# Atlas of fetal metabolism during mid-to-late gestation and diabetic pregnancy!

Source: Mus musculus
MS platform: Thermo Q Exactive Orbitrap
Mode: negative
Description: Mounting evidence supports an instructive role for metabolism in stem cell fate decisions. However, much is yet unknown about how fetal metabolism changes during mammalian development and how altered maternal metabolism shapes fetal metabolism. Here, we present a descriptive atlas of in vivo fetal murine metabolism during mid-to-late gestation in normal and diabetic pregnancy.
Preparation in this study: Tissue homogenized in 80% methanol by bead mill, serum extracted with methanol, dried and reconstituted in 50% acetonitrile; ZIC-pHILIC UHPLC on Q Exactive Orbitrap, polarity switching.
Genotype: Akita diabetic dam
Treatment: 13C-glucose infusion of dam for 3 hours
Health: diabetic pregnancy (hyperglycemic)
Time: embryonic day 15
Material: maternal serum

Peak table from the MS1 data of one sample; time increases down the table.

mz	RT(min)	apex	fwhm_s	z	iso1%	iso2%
719.0969	10.85	1.3e4	13	-	-	-
191.0898	10.91	3.0e5	26	-	-	-
183.0298	10.91	1.0e5	27	-	-	-
427.0083	10.91	9.5e4	30	1	31	12
228.9741	10.91	8.0e4	34	1	16	-
507.1553	10.91	6.9e4	27	1	23	-
384.9095	10.91	5.0e4	38	-	-	-
503.0039	10.91	4.9e4	23	1	32	-
238.1265	10.91	4.4e4	363	-	-	-
500.9405	10.91	4.3e4	27	-	-	-
448.9901	10.91	3.0e4	27	-	-	-
408.9549	10.91	2.7e4	27	-	-	-
176.9344	10.91	2.4e4	116	-	-	-
527.0718	10.91	2.3e4	27	-	-	-
576.9348	10.91	1.8e4	20	-	-	-
500.0821	10.91	1.5e4	17	-	-	-
407.0032	10.91	1.5e4	20	-	-	-
180.0652	10.91	1.4e4	327	-	-	-
326.9510	10.91	1.2e4	37	-	-	-
526.9482	10.91	1.1e4	13	-	-	-
310.9772	10.96	1.7e5	37	1	17	-
286.9327	10.96	1.5e5	59	1	6	-
169.0105	10.96	4.6e4	30	-	-	-
524.9852	10.96	3.6e4	20	-	-	-
442.9823	10.96	2.4e4	20	-	-	-
381.2014	10.96	2.2e4	153	-	-	-
370.9434	10.96	2.0e4	24	-	-	-
232.9867	10.96	2.0e4	27	-	-	-
111.0184	10.96	1.7e4	363	-	-	-
169.0849	10.96	1.3e4	31	-	-	-
234.9824	11.02	1.9e5	37	1	18	4
332.9590	11.02	7.2e4	34	1	16	-
274.9752	11.02	3.8e4	48	-	-	-
424.0879	11.02	3.8e4	37	-	-	-
446.0693	11.02	1.3e4	35	-	-	-
117.0177	11.08	5.6e4	386	-	-	-
250.9563	11.08	3.6e4	34	-	-	-
184.9513	11.08	3.4e4	248	-	-	-
406.8902	11.08	1.5e4	42	-	-	-
394.9509	11.08	1.2e4	20	-	-	-
